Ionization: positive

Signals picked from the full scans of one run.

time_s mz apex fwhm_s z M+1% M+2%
446 400.770 2.4e3 9 - - -
446 570.460 2.5e3 3 - - -
447 515.358 3.9e3 6 - - -
447 526.428 2.9e3 4 - - -
448 453.158 2.7e3 5 - - -
448 497.151 2.2e3 3 - - -
448 311.237 1.2e4 3 1 21 -
448 435.181 7.4e3 3 1 24 -
448 351.218 7.2e3 3 1 38 17
448 518.360 3.3e3 3 1 30 -
448 293.225 2.9e3 3 - - -
448 163.097 2.1e3 30 - - -
448 744.586 7.6e3 20 - - -
448 384.308 2.3e3 7 - - -
448 824.559 2.2e3 4 1 39 -
449 480.343 6.4e3 4 - - -
449 305.244 2.9e3 1 - - -
449 225.911 4.6e3 4 - - -
449 229.142 4.5e3 10 - - -
449 679.420 4.3e3 3 1 38 -
449 354.286 3.7e3 21 - - -
450 378.299 4.2e3 5 - - -
450 472.363 3.9e3 18 - - -
450 217.107 6.3e3 5 - - -
450 516.382 2.4e3 7 - - -
450 396.458 2.2e3 3 - - -
450 280.098 5.9e3 8 - - -
450 255.946 5.9e3 3 - - -
450 319.198 5.5e3 1 - - -
450 310.311 3.9e3 7 - - -
450 132.054 3.2e3 2 - - -
451 341.304 1.1e4 13 1 22 -
451 546.486 5.1e3 10 1 37 -
451 149.081 3.9e3 21 - - -
451 236.073 2.8e3 6 - - -
451 824.551 2.3e3 11 - - -
451 256.263 1.3e4 5 1 17 -
451 565.313 7.1e3 11 1 28 -
451 508.376 4.6e3 4 - - -
451 133.063 3.6e3 96 - - -
451 305.157 2.3e3 3 - - -
451 560.416 2.1e3 4 - - -
451 623.315 1.7e4 12 1 25 -
451 583.324 1.3e4 10 1 27 -
451 645.301 3.0e3 15 - - -
451 850.558 2.8e3 8 1 54 -
452 428.335 4.6e3 30 - - -
452 639.284 3.2e3 10 - - -
452 460.272 2.5e3 24 1 37 -
452 237.219 1.7e4 2 1 17 -
452 311.150 9.0e3 2 1 30 35
452 352.178 8.3e3 3 1 23 43
452 293.178 3.1e3 3 - - -
452 318.226 2.9e3 3 - - -
452 370.277 2.9e3 7 - - -
452 385.345 2.8e3 3 - - -
452 284.910 2.6e3 10 - - -
452 255.232 2.2e3 2 - - -
453 343.286 8.1e3 28 - - -
453 219.210 5.7e3 3 - - -
453 334.203 4.2e3 3 - - -
453 755.494 8.5e3 2 - - -
453 359.242 2.8e3 3 - - -
454 721.190 1.8e4 2 - - -
454 159.076 1.2e4 2 - - -
454 473.416 1.2e4 2 - - -
454 377.185 1.1e4 3 2 49 -
454 753.360 9.0e3 2 1 41 -
454 742.778 8.5e3 1 - - -
454 804.398 7.4e3 3 1 40 -
454 325.138 6.5e3 2 1 15 -
454 378.184 6.0e3 2 2 38 -
454 360.210 5.4e3 3 2 59 -
454 378.681 2.3e3 2 2 65 -
454 529.255 5.6e3 2 1 29 -
454 585.319 2.8e3 3 1 37 -
454 111.020 2.4e3 8 - - -
455 386.255 2.5e3 4 - - -
455 118.064 1.5e4 3 - - -
455 774.611 6.6e3 42 1 43 -
455 734.567 5.9e3 39 - - -
455 359.165 4.6e3 3 - - -
455 592.470 3.5e3 17 1 37 -
455 757.376 3.4e3 4 1 37 -
455 249.185 3.2e3 3 - - -
455 131.084 2.6e3 3 - - -
455 289.243 2.5e3 3 - - -
455 850.552 1.6e4 3 1 37 -
455 744.584 1.5e4 35 1 41 -
455 235.169 1.5e4 3 1 20 -
455 782.851 1.3e4 2 - - -
455 687.389 1.2e4 3 1 39 42
455 411.181 1.0e4 5 1 26 -
455 812.611 9.2e3 34 - - -
455 627.534 8.9e3 39 1 39 -
455 605.551 7.2e3 44 1 39 -
455 796.579 7.1e3 2 - - -
455 207.136 7.0e3 3 - - -
455 790.561 6.9e3 20 - - -
455 603.535 6.7e3 50 1 43 -
455 700.492 6.6e3 2 - - -
455 365.162 5.9e3 3 - - -
455 740.554 5.9e3 2 - - -
455 767.572 5.7e3 3 - - -
455 577.520 5.4e3 51 1 44 -
455 876.568 4.5e3 3 1 47 -
455 417.199 4.4e3 4 - - -
455 343.787 4.4e3 35 - - -
455 848.542 4.0e3 3 - - -
455 675.431 3.8e3 3 1 46 -
455 203.178 3.6e3 3 - - -
455 802.537 3.5e3 2 - - -
455 128.061 3.3e3 3 - - -
455 702.538 3.2e3 9 - - -
455 135.116 2.9e3 3 - - -
455 177.162 2.8e3 3 - - -
455 209.154 2.8e3 3 - - -
455 171.115 2.5e3 2 - - -
455 653.437 2.4e3 3 - - -
455 191.178 2.3e3 3 - - -
455 575.505 2.3e3 36 - - -
455 485.187 2.2e3 4 - - -
456 271.279 7.3e3 4 - - -
456 245.227 4.1e3 3 - - -
456 358.166 3.8e3 3 - - -
456 802.519 3.0e3 7 1 47 -
456 223.167 3.0e3 3 - - -
456 429.156 3.0e3 6 1 29 43
456 115.054 3.0e3 3 - - -
456 836.610 2.6e3 4 - - -
456 813.686 2.2e3 2 - - -
456 748.596 2.2e3 8 - - -
456 770.610 3.9e3 7 1 41 -
456 395.204 2.5e3 4 - - -
456 510.451 1.0e4 3 1 32 -
457 480.344 1.4e4 3 1 20 -
457 502.330 3.3e3 5 - - -
457 358.276 3.3e3 4 - - -
457 225.911 3.0e3 14 - - -
457 506.494 2.9e3 16 - - -
457 425.287 1.3e4 3 1 23 -
457 229.139 4.2e3 8 - - -
457 171.139 2.5e3 2 - - -
458 354.283 3.6e3 7 - - -
458 217.104 5.8e3 5 - - -
458 410.472 2.7e3 3 - - -
459 633.521 2.9e3 5 1 42 -
459 655.499 2.5e3 4 1 41 -
459 504.345 2.3e3 20 - - -
459 751.404 2.3e3 3 - - -
459 437.195 4.7e3 16 1 27 -
459 111.091 2.4e3 2 - - -
460 387.182 1.1e4 5 1 21 32
460 369.210 9.0e3 2 1 21 -
460 354.336 8.8e3 3 1 22 -
460 336.324 5.1e3 4 - - -
460 383.278 3.8e3 43 - - -
460 174.129 3.0e3 3 - - -
460 236.073 2.8e3 3 - - -
460 189.114 2.2e3 5 - - -
460 343.287 8.2e3 12 - - -
460 280.095 3.1e3 5 - - -
460 392.289 2.5e3 6 - - -
460 622.444 2.2e3 14 - - -
460 375.226 7.6e3 3 - - -
460 284.913 2.5e3 6 - - -
461 865.517 2.4e3 6 - - -
461 259.242 2.8e3 2 - - -
461 344.242 6.3e3 3 1 33 18
461 360.221 5.4e3 3 - - -
461 182.961 4.2e3 60 - - -
461 641.377 2.6e3 4 1 38 -
461 622.444 2.3e3 48 - - -
461 793.548 2.1e3 4 - - -
462 782.851 1.5e4 3 - - -
462 325.212 1.2e4 3 1 18 -
462 281.247 1.2e4 3 - - -
462 700.496 7.3e3 3 - - -
462 796.589 6.6e3 6 - - -
462 723.497 5.9e3 18 - - -
462 740.551 5.4e3 3 - - -
462 165.991 5.2e3 2 - - -
462 848.543 5.0e3 3 1 36 -
462 728.522 4.5e3 23 - - -
462 639.390 4.3e3 3 1 42 -
462 393.203 4.2e3 3 - - -
462 341.160 3.8e3 3 - - -
462 335.161 3.5e3 4 - - -
462 320.198 2.9e3 3 - - -
462 909.543 2.5e3 47 1 57 -
462 303.217 2.4e3 3 - - -
462 877.576 2.4e3 3 - - -
462 852.559 2.3e3 4 - - -
462 175.147 2.3e3 2 - - -
462 461.187 2.3e3 3 - - -
462 878.581 2.2e3 3 - - -
462 494.317 6.6e3 37 1 22 -
462 707.381 3.3e3 3 - - -
462 713.446 3.8e3 28 - - -
463 362.243 3.1e3 4 - - -
